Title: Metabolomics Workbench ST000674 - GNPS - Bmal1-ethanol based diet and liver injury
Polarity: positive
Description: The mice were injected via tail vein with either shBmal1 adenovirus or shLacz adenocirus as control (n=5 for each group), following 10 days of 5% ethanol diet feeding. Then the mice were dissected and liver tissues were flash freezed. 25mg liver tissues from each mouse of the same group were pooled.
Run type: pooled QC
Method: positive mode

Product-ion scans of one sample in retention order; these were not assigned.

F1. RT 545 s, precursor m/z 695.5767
m/z          int %
-------------------------
135.1167     2
147.1172     2
161.1322     3
175.1493     2
243.2098     2
257.2271     1
287.2734     1
327.2327     6
367.3369     2
369.3524     59
407.2933     1
580.5369     26
695.5764     100

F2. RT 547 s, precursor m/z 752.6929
m/z          int %
-------------------------
59.0633      1
88.1138      33
369.3529     1
523.4691     1
647.6636     1
752.6907     100

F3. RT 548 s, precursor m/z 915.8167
m/z          int %
-------------------------
576.5063     2
597.4894     5
598.4910     10
600.5049     3
602.5225     3
603.5343     3
604.5368     5
862.7343     4
880.7449     100

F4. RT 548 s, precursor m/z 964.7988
m/z          int %
-------------------------
311.2377     3
575.5054     3
599.5045     3
601.5179     18
602.5191     4
603.5289     5
625.5172     3
627.5322     5
647.4997     10
649.5163     9
673.5160     2
929.7572     100
946.7833     2
964.7900     76

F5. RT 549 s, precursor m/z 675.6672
m/z          int %
-------------------------
360.3530     30
640.6296     100
658.6386     3
675.6671     11

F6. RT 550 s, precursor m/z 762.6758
m/z          int %
-------------------------
74.0987      15
184.0729     24
185.0765     2
343.2589     1
369.3510     3
440.3789     1
519.4348     1
680.6182     36
702.5983     2
744.6351     1
745.6362     1
762.6689     100

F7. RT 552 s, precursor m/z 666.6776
m/z          int %
-------------------------
135.1156     3
147.1173     3
161.1328     2
243.2159     2
279.2339     2
298.3134     3
311.2981     2
367.3375     3
368.3421     9
369.3509     51
370.3559     100
371.3592     63
630.6556     3
648.6657     39
649.5862     28

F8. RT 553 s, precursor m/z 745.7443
m/z          int %
-------------------------
88.0767      3
88.1136      68
184.0751     4
185.0742     2
384.3716     2
687.5596     4
687.5768     2
745.7428     100

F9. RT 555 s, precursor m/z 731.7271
m/z          int %
-------------------------
74.0589      1
74.0981      33
125.0047     2
133.0980     1
147.1137     4
149.1355     1
161.1326     2
184.0746     33
264.2725     3
303.2578     1
369.3504     21
370.3577     24
475.4750     2
671.5930     35
696.5847     6
714.5978     4
729.2791     3
731.7301     100

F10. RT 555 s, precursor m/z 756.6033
m/z          int %
-------------------------
184.0749     3
337.2430     12
338.2422     1
360.3513     1
369.3495     1
397.2863     1
416.3087     1
427.3336     1
636.5421     1
696.5834     15
756.6068     100

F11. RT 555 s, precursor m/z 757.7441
m/z          int %
-------------------------
100.1132     25
184.0740     15
281.0509     5
337.2443     19
338.2453     19
355.2566     2
369.3514     4
397.2893     2
398.2928     4
429.0906     2
669.5556     4
696.5829     2
697.5923     73
757.7441     100

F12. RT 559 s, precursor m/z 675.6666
m/z          int %
-------------------------
360.3533     16
640.6295     100
675.6670     10

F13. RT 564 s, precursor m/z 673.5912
m/z          int %
-------------------------
135.1147     4
147.1166     6
149.1316     3
161.1353     3
179.1791     2
193.1981     2
203.1768     4
215.1817     2
243.2091     3
247.2441     2
257.2246     3
287.2747     3
305.2482     9
367.3373     17
369.3524     100
561.4738     2
673.5909     71

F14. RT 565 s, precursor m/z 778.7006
m/z          int %
-------------------------
88.1133      2
116.1451     4
193.0139     3
209.0122     2
221.0482     20
237.0426     6
461.2932     8
473.3292     29
478.4006     3
479.3990     3
480.4104     3
489.3194     5
491.3373     3
589.5190     2
713.5726     6
718.6021     3
725.6115     6
725.6365     2
731.5922     3
743.6232     100
761.6339     14

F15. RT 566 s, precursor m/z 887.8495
m/z          int %
-------------------------
88.1131      5
184.0713     3
551.5003     3
574.4766     4
574.4996     7
575.5043     27
576.5055     42
577.5150     4
578.5198     16
588.4622     4
589.4840     10
590.4848     21
600.5057     5
602.5107     5
613.4837     16
614.4883     36
616.5040     5
782.7314     4
786.6005     19
852.7338     3
870.7266     100
887.8510     33

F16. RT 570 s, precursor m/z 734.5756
m/z          int %
-------------------------
135.1165     1
147.1196     1
163.1478     1
184.0735     18
233.2251     1
259.2361     1
356.9760     3
367.3298     1
368.1581     1
369.3526     13
385.0140     2
397.3869     4
397.4072     1
609.2431     4
609.2780     1
639.2845     1
669.3440     3
699.6191     13
734.5732     100

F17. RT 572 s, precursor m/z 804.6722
m/z          int %
-------------------------
184.0733     100
413.2678     17
414.2660     8
414.2809     6
474.3349     6
507.4384     12
508.4417     6
521.4539     5
524.5429     6
531.4025     6
551.5137     6
577.5278     31
580.5242     7
601.5239     9
602.5088     10
603.5094     9
603.5351     15
621.4830     45
744.4656     12
745.4746     34
745.5081     10
787.6675     11

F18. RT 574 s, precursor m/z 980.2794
m/z          int %
-------------------------
147.0654     1
207.0310     1
221.0841     3
266.9986     1
281.0509     9
295.1042     1
341.0179     4
355.0709     9
369.1252     1
415.0385     2
429.0886     13
503.1078     11
963.2502     2
963.7299     4
980.2787     100

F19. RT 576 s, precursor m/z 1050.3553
m/z          int %
-------------------------
88.1137      22
997.6821     3
1050.3445    100

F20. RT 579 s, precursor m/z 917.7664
m/z          int %
-------------------------
571.4705     18
572.4742     25
579.5378     10
580.5382     23
595.4741     11
596.4767     22
597.4906     21
598.4910     40
600.5063     13
601.5191     16
602.5228     32
604.5375     17
615.5001     10
616.5049     18
617.5137     25
618.5189     50
619.5304     10
620.5299     27
622.4929     15
646.4909     11
882.7595     100
900.7682     76

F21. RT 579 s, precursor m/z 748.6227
m/z          int %
-------------------------
135.1145     3
161.1319     4
175.1452     3
184.0725     3
243.2140     3
303.2337     7
367.3368     7
369.3513     100
671.5779     28
713.6712     5
748.6276     50

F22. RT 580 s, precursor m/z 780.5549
m/z          int %
-------------------------
184.0721     3
223.0447     2
475.3292     3
480.4174     3
481.4238     3
482.4305     5
483.4336     5
507.4325     2
508.4420     2
520.4515     3
521.4534     4
535.4731     2
549.4822     2
562.4957     4
563.4877     5
575.5037     3
597.4846     5
721.4738     9
727.6191     3
745.6271     15
763.6336     2
780.5483     100

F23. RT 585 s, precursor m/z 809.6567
m/z          int %
-------------------------
59.0632      2
184.0736     3
185.0743     1
506.3001     1
521.4604     1
529.4263     1
531.4298     1
551.4948     2
552.5069     1
561.4883     1
625.5211     1
626.5267     3
626.5683     1
626.6051     1
750.5063     2
750.5465     1
750.5745     3
758.5850     1
807.0801     2
809.6589     100

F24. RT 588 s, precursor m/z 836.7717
m/z          int %
-------------------------
59.0621      1
88.1141      27
184.0716     2
523.4713     4
549.4850     5
551.5046     9
563.4629     1
575.5053     1
577.5212     15
579.5302     1
605.5526     4
653.6022     1
777.6122     1
819.7023     2
834.0798     1
836.7635     100

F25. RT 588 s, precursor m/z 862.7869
m/z          int %
-------------------------
88.1138      36
547.4717     1
549.4893     4
563.4653     1
575.5033     22
577.5185     5
589.4830     1
603.5344     15
845.7244     3
862.7801     100

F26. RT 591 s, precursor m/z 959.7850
m/z          int %
-------------------------
59.0633      3
88.1127      1
132.1438     1
599.5043     1
601.5263     1
605.5421     1
606.5523     1
639.5328     1
797.6642     1
823.6719     2
857.7415     1
872.7352     1
874.7042     10
899.6501     9
899.6948     13
900.6667     3
901.6826     2
901.7175     4
924.8120     1
959.7930     100

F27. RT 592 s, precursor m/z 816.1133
m/z          int %
-------------------------
125.0038     8
184.0728     100
264.2605     5
575.4998     5
797.6857     15

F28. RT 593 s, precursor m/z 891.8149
m/z          int %
-------------------------
88.1137      49
89.1158      12
575.5082     13
576.5156     34
577.5203     26
578.5221     83
579.5280     100
580.5300     73
592.4941     16
594.5018     8
604.5342     13
606.5486     10
618.5170     24
663.4443     9
804.6826     9
809.6836     7
823.6832     24
849.6983     11
874.6988     10
874.7457     41
874.7769     18
888.9277     8

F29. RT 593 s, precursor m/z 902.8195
m/z          int %
-------------------------
60.0849      1
74.0997      2
100.1133     1
102.1293     23
184.0724     2
573.4801     1
575.4889     1
575.5035     2
601.5175     2
603.5311     3
787.6014     2
815.6473     1
815.7002     1
843.6440     1
885.6754     1
885.7031     4
885.7437     1
899.8270     1
899.9089     1
902.8113     100

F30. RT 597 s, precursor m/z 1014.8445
m/z          int %
-------------------------
88.1142      10
116.1448     1
184.0714     1
429.3766     1
600.4930     1
625.5098     1
625.5407     1
687.6287     1
847.5665     1
849.7005     1
850.6927     5
875.6841     1
954.6785     2
954.7256     1
955.6465     1
955.6929     1
996.6796     2
997.6442     1
997.6840     6
997.8079     1
997.8636     1
1014.8423    100

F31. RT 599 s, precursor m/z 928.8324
m/z          int %
-------------------------
74.0986      3
88.1138      4
100.1131     1
101.1101     1
102.1285     14
575.5045     1
646.4717     1
648.6298     2
813.6108     1
817.5108     1
831.5179     1
831.5490     1
847.5462     1
868.5989     1
893.6596     1
910.8322     1
910.8674     1
911.6951     1
911.7292     1
928.8231     100

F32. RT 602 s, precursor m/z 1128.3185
m/z          int %
-------------------------
207.0320     1
221.0835     4
266.9980     1
281.0515     5
295.1026     2
341.0183     3
355.0700     13
369.1221     1
415.0351     1
429.0900     13
489.0574     1
503.1061     5
577.1254     1
651.1481     1
1111.2871    2
1128.3159    100

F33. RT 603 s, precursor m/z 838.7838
m/z          int %
-------------------------
59.0642      1
88.0776      1
88.1131      29
184.0717     2
521.2538     1
522.4592     1
551.5006     6
577.5273     1
579.5369     4
655.6245     2
761.5003     4
773.5386     2
779.6125     2
791.5593     1
821.7027     2
838.7780     100

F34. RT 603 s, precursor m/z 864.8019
m/z          int %
-------------------------
88.1140      35
549.4885     2
551.5051     6
575.5076     1
577.5193     17
584.4759     1
591.4997     1
605.5521     3
847.7358     2
864.7953     100

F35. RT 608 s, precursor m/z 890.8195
m/z          int %
-------------------------
59.0646      1
88.1140      16
574.4926     1
575.5026     4
577.5193     18
579.5312     28
586.6050     1
591.5005     1
603.5375     5
605.5412     1
617.5074     3
773.6669     1
873.7472     5
890.8097     100

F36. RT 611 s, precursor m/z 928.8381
m/z          int %
-------------------------
74.0982      11
601.5187     1
646.4949     1
648.5088     1
648.6259     1
910.8566     1
911.8774     1
928.8287     100

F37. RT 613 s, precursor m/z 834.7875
m/z          int %
-------------------------
263.2373     3
535.4731     49
537.4891     97
547.4736     17
549.4899     30
551.5066     3
561.4888     100
563.5047     37
575.5043     94
577.5220     10
589.5212     24
591.5333     3
603.5363     4
817.7322     5

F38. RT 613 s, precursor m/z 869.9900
m/z          int %
-------------------------
88.1116      23
88.1199      13
89.1175      15
184.0729     22
236.2368     8
535.4718     31
535.4873     28
537.4892     52
549.4932     44
552.5073     28
561.4924     97
563.5175     13
572.5850     6
575.5147     100
589.5157     49
598.5906     13
603.5302     53
782.5560     48
782.5952     15
811.6400     15

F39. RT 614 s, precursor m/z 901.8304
m/z          int %
-------------------------
263.2353     3
339.2880     3
340.2932     3
575.5038     3
576.5073     7
577.5112     9
578.5153     6
597.8641     3
599.5004     12
600.5073     42
601.5130     79
602.5188     100
603.5275     88
604.5315     80
605.5432     22
606.5454     18
626.5253     4
627.5275     9
628.5313     9
866.7614     10
883.7686     3
884.7723     84

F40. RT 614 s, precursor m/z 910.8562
m/z          int %
-------------------------
203.1796     4
262.2543     7
264.2689     4
269.2278     5
287.2378     8
313.2636     3
327.2899     4
339.2892     5
563.5050     12
577.5181     22
589.5203     100
591.5364     11
601.5210     5
611.5040     25
612.6057     13
613.5213     18
623.5050     18
625.5224     13
637.5198     13
651.5360     4
892.8498     69
893.7639     42

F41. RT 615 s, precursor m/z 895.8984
m/z          int %
-------------------------
88.1136      100
89.1174      32
90.1176      5
116.1446     74
117.1470     11
184.0703     4
576.5074     5
578.5165     7
578.5433     4
579.5309     6
580.5273     20
597.4918     5
598.4841     5
598.5948     13
794.6470     5
808.5591     10
808.5847     24
830.6368     6
860.7094     14
878.7138     4
878.8134     4
878.8490     5

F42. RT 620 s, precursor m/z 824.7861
m/z          int %
-------------------------
495.4462     2
521.4587     4
522.4603     6
523.4718     23
524.4782     48
525.4802     49
549.4897     19
550.4909     73
551.4986     100
552.5099     18
553.5128     24
577.5135     7
578.5242     37
579.5287     46
606.5604     3
607.5638     6
807.7247     3

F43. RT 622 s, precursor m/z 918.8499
m/z          int %
-------------------------
88.1138      6
612.8881     8
613.8934     100
614.8976     62
615.9002     4
918.8485     23

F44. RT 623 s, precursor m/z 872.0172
m/z          int %
-------------------------
184.0723     21
250.2511     22
265.2771     11
337.2802     8
537.4712     26
572.5535     11
573.4877     16
574.4886     56
574.6003     16
575.5192     33
576.5059     100
588.5983     22
598.5084     22
598.5792     33
599.4955     29
599.5122     11
600.5058     48
600.6027     22
784.5872     40
784.6240     28
854.7139     32
854.8338     23

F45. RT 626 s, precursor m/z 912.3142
m/z          int %
-------------------------
264.2697     2
287.2336     1
591.5370     13
601.5252     1
606.8467     2
607.8582     17
608.8622     19
609.8690     18
610.8745     11
611.4946     1
611.8813     8
612.8888     7
613.5202     3
613.9007     3
614.6277     2
625.5215     4
894.8664     16
894.9235     1
895.7689     3
905.7583     6
909.4286     2
912.3165     100

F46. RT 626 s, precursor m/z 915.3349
m/z          int %
-------------------------
609.8658     4
610.8736     36
611.8809     37
612.8849     23
613.8889     9
614.9015     1
896.8674     2
915.3345     100

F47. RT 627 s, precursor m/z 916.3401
m/z          int %
-------------------------
610.8707     5
611.8788     48
612.8857     45
613.8918     18
614.8953     2
916.3403     100

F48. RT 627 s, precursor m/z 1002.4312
m/z          int %
-------------------------
102.1294     100
103.1306     19
116.1456     4

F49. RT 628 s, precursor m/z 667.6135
m/z          int %
-------------------------
135.1176     3
147.1169     2
148.1204     2
161.1337     2
162.1356     3
259.2369     2
369.3509     23
370.3549     80
371.3593     100
372.3619     49
667.6119     50

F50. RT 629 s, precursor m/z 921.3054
m/z          int %
-------------------------
88.0736      2
88.1131      67
89.1168      2
563.5027     3
565.5184     4
575.5028     2
577.5186     5
577.5419     2
578.5253     3
589.5237     6
603.5306     2
605.5516     3
613.8892     5
614.9024     12
615.8967     21
616.8996     13
902.8810     2
904.3569     4
921.2979     100

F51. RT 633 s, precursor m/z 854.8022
m/z          int %
-------------------------
184.0755     1
524.4745     1
551.5023     6
552.5032     7
553.5097     10
554.5125     14
555.5179     10
577.5187     6
578.5247     7
578.6857     1
579.5285     21
580.5291     32
581.5300     20
583.5341     1
605.5330     1
608.5634     2
609.5656     2
837.7536     1
850.7858     1
854.7988     100

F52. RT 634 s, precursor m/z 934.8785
m/z          int %
-------------------------
74.0982      4
75.1029      1
88.1136      3
102.1292     12
589.5543     1
604.5404     1
857.7092     1
916.8947     1
917.7872     1
917.8399     1
934.8723     100

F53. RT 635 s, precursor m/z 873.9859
m/z          int %
-------------------------
184.0770     21
369.3495     25
574.4830     10
574.5153     14
574.6021     6
575.5055     50
576.5010     71
576.5356     8
577.5035     26
578.5326     19
599.4792     7
599.5027     16
600.5223     13
600.6078     10
602.5241     13
758.5598     7
758.5880     11
758.6019     9
786.6024     100
856.7441     12
856.7686     12
856.8472     27

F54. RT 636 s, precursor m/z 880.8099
m/z          int %
-------------------------
184.0740     1
576.5095     1
577.5125     4
578.5192     9
579.5258     17
580.5300     21
581.5333     15
582.5450     3
583.5482     2
603.5267     1
604.5395     4
605.5446     9
606.5443     15
607.5490     10
608.5663     1
863.7971     2
880.8160     100

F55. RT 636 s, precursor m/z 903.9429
m/z          int %
-------------------------
263.2381     2
265.2538     3
339.2915     2
575.5043     2
576.5087     4
577.5201     3
578.5236     5
601.5202     36
602.5235     59
603.5347     69
604.5376     100
605.5522     32
606.5540     54
629.5523     4
630.5559     11
868.7855     3
886.7963     22
900.9286     2

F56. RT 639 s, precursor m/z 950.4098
m/z          int %
-------------------------
577.5277     1
612.8791     4
613.8909     22
614.8939     2
643.9262     1
644.9383     5
645.9486     47
646.9522     3
907.7553     2
907.7875     1
950.4090     100

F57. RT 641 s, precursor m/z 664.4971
m/z          int %
-------------------------
187.1493     3
229.1998     4
277.2173     5
367.3401     3
369.3519     100
496.2712     11
552.3205     5
552.3489     5
608.3661     3
608.3922     6
629.5373     24

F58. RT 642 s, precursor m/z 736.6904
m/z          int %
-------------------------
88.0777      9
88.1130      72
116.1455     6
179.0017     5
184.0708     2
185.0736     3
194.9934     2
431.2830     15
611.2668     3
613.4733     2
683.5659     2
687.6958     3
701.5710     20
719.5867     9
719.7401     5
736.6873     100

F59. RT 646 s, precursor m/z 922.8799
m/z          int %
-------------------------
59.0628      1
88.1130      17
577.5203     2
578.5430     1
579.5286     1
580.5333     2
606.5518     2
919.9733     1
922.8760     100

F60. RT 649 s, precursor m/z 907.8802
m/z          int %
-------------------------
59.0636      9
577.5186     26
578.5223     51
579.5266     4
580.5321     2
603.5364     8
604.5385     32
605.5418     82
606.5485     94
607.5593     98
608.5645     100
609.5727     15
610.5732     11
632.5708     3
633.5794     24
634.5843     50
890.8193     7
904.9384     3
